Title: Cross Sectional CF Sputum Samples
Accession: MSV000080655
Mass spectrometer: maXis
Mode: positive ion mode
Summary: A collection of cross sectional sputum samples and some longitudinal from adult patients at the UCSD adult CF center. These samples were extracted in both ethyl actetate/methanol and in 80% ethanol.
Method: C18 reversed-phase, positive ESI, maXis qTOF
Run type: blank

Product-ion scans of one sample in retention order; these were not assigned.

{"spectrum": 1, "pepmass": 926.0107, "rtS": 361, "mass_to_charge": [184.0091, 391.0491, 506.1537, 703.0673, 713.0067, 829.9882, 922.0093, 923.0134, 924.0167, 924.0710], "ab": [9, 11, 11, 9, 10, 12, 100, 34, 10, 9]}

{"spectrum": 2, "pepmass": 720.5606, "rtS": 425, "mass_to_charge": [184.0713, 185.0732, 197.9939, 249.1174, 351.7628, 365.9444, 404.2895, 549.2264, 603.1041, 606.0173], "ab": [100, 19, 16, 14, 16, 14, 13, 14, 14, 15]}

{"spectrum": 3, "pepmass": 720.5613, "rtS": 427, "mass_to_charge": [86.0940, 177.0990, 184.0730, 280.9687, 305.9039, 339.7790, 398.0819, 447.8705, 577.5242, 621.4417], "ab": [13, 16, 100, 13, 11, 11, 15, 11, 12, 12]}

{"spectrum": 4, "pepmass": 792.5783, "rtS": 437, "mass_to_charge": [78.9940, 182.8650, 184.0727, 186.0796, 216.9419, 291.9878, 334.8720, 343.8514, 605.5587, 606.5217], "ab": [10, 11, 100, 11, 10, 11, 11, 13, 19, 11]}

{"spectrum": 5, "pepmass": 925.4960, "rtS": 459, "mass_to_charge": [184.0909, 407.8386, 452.8104, 656.8296, 733.8483, 790.0018, 921.8454, 922.0107, 922.1834, 923.0115], "ab": [12, 10, 11, 12, 10, 12, 11, 100, 16, 33]}

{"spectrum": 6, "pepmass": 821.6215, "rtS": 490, "mass_to_charge": [95.0899, 146.9798, 184.0169, 184.0731, 184.1895, 361.8329, 759.5179, 761.5964, 819.4764, 821.6232], "ab": [17, 16, 17, 100, 17, 15, 17, 19, 16, 16]}

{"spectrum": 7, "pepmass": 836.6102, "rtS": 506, "mass_to_charge": [146.9773, 184.0724, 207.9995, 346.0363, 649.5073, 705.4875, 723.4866, 780.5626, 782.5679, 834.5230], "ab": [25, 100, 15, 14, 19, 19, 15, 21, 23, 14]}

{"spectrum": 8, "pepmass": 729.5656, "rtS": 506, "mass_to_charge": [85.1043, 124.9969, 135.0146, 184.0723, 184.0978, 337.2680, 339.2930, 466.3316, 553.7069, 591.5009], "ab": [16, 14, 14, 100, 15, 13, 14, 17, 14, 15]}

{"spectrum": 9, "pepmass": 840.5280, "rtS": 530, "mass_to_charge": [140.0693, 184.0709, 185.0745, 226.9485, 575.4785, 577.5093, 653.5396, 723.4847, 782.5573, 836.6098], "ab": [13, 100, 17, 13, 14, 16, 18, 19, 71, 17]}

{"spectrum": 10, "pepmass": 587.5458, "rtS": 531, "mass_to_charge": [197.0803, 216.9140, 225.2178, 228.0699, 250.1634, 282.2932, 357.2764, 451.2595, 524.3248, 587.5471], "ab": [10, 12, 11, 10, 10, 12, 10, 10, 11, 100]}

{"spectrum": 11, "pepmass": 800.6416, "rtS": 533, "mass_to_charge": [184.0724, 185.0789, 186.0768, 244.1564, 361.2740, 629.5255, 796.6166, 797.6147, 798.6331, 800.6422], "ab": [100, 12, 13, 8, 10, 8, 25, 24, 18, 9]}

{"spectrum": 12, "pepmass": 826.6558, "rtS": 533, "mass_to_charge": [184.0722, 352.2102, 446.0630, 578.9022, 715.4981, 756.5603, 757.5377, 782.5598, 816.6005, 824.6180], "ab": [100, 11, 10, 10, 10, 15, 10, 11, 10, 11]}

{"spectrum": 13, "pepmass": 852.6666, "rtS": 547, "mass_to_charge": [146.9815, 184.0726, 293.9735, 768.5461, 782.5628, 783.5693, 791.5447, 795.6665, 807.9857, 810.3298], "ab": [13, 100, 12, 12, 12, 14, 16, 11, 14, 11]}

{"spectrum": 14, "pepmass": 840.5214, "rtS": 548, "mass_to_charge": [146.9798, 184.0711, 185.0779, 599.5056, 655.5673, 723.5001, 782.5686, 783.5452, 783.5740, 838.6941], "ab": [15, 100, 14, 12, 14, 13, 22, 12, 18, 15]}

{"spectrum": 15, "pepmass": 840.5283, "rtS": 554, "mass_to_charge": [184.0717, 185.0729, 299.8115, 749.5142, 780.5687, 781.5593, 782.5646, 783.5493, 836.6146, 840.5324], "ab": [100, 22, 13, 15, 13, 14, 18, 15, 14, 24]}

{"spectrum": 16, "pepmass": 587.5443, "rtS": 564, "mass_to_charge": [184.8839, 191.0845, 192.9660, 200.9494, 202.8995, 228.1299, 244.9772, 319.2305, 472.0034, 587.5437], "ab": [14, 12, 13, 14, 16, 13, 13, 13, 15, 100]}

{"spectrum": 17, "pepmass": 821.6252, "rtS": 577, "mass_to_charge": [86.0948, 146.9761, 184.0733, 185.0763, 758.5126, 759.5186, 760.5215, 817.5981, 818.5995, 821.6264], "ab": [5, 6, 100, 12, 11, 17, 6, 5, 10, 6]}

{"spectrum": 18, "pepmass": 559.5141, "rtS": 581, "mass_to_charge": [125.1269, 135.0056, 184.8896, 233.0229, 243.0983, 255.0192, 302.1463, 381.8924, 467.9564, 559.5093], "ab": [17, 14, 15, 12, 17, 18, 14, 13, 16, 100]}

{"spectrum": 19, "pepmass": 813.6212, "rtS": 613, "mass_to_charge": [86.1033, 166.1286, 184.0720, 185.1189, 208.0054, 217.0674, 495.3832, 757.5042, 757.5379, 809.5974], "ab": [12, 11, 100, 14, 18, 11, 11, 13, 19, 18]}

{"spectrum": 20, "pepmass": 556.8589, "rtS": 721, "mass_to_charge": [80.9494, 90.9764, 158.9639, 162.0488, 172.0867, 176.0638, 216.9251, 226.9493, 328.2177, 404.2601], "ab": [43, 56, 100, 36, 39, 40, 68, 55, 33, 35]}

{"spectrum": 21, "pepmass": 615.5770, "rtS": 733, "mass_to_charge": [135.0031, 176.0647, 216.9221, 217.0787, 226.9438, 227.0226, 274.9821, 298.0078, 421.2587, 615.5775], "ab": [14, 13, 25, 13, 23, 14, 14, 15, 13, 100]}

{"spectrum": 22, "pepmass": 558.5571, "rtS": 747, "mass_to_charge": [88.9767, 118.9650, 158.9616, 216.9255, 226.9515, 288.9450, 315.1870, 387.1902, 480.8898, 558.5584], "ab": [34, 41, 58, 91, 100, 35, 34, 35, 36, 36]}

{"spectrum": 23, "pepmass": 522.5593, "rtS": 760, "mass_to_charge": [135.0010, 158.9644, 190.0143, 204.9150, 233.0383, 270.3005, 356.6791, 409.8526, 437.4977, 522.5589], "ab": [9, 14, 9, 9, 9, 9, 9, 8, 9, 100]}

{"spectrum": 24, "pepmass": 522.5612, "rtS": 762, "mass_to_charge": [90.9769, 156.1746, 158.9642, 202.9566, 263.0311, 270.2812, 271.3102, 284.2945, 396.3948, 522.5632], "ab": [17, 16, 34, 16, 16, 27, 15, 23, 20, 100]}

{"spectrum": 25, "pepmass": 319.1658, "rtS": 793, "mass_to_charge": [184.8789, 211.0997, 213.1111, 228.1244, 236.1030, 237.1113, 238.1113, 261.1118, 278.1413, 319.1666], "ab": [11, 10, 37, 11, 13, 40, 20, 13, 25, 100]}

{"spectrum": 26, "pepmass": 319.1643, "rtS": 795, "mass_to_charge": [133.0749, 161.1141, 191.0869, 213.1119, 236.1048, 237.1075, 238.1076, 251.1134, 278.1368, 319.1649], "ab": [14, 16, 17, 41, 24, 49, 33, 16, 19, 100]}

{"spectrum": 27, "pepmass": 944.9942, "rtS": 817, "mass_to_charge": [125.0291, 132.9851, 236.9080, 293.1060, 298.1339, 594.9489, 833.6798, 852.5666, 874.6726, 944.9889], "ab": [27, 21, 20, 23, 27, 26, 26, 21, 21, 100]}
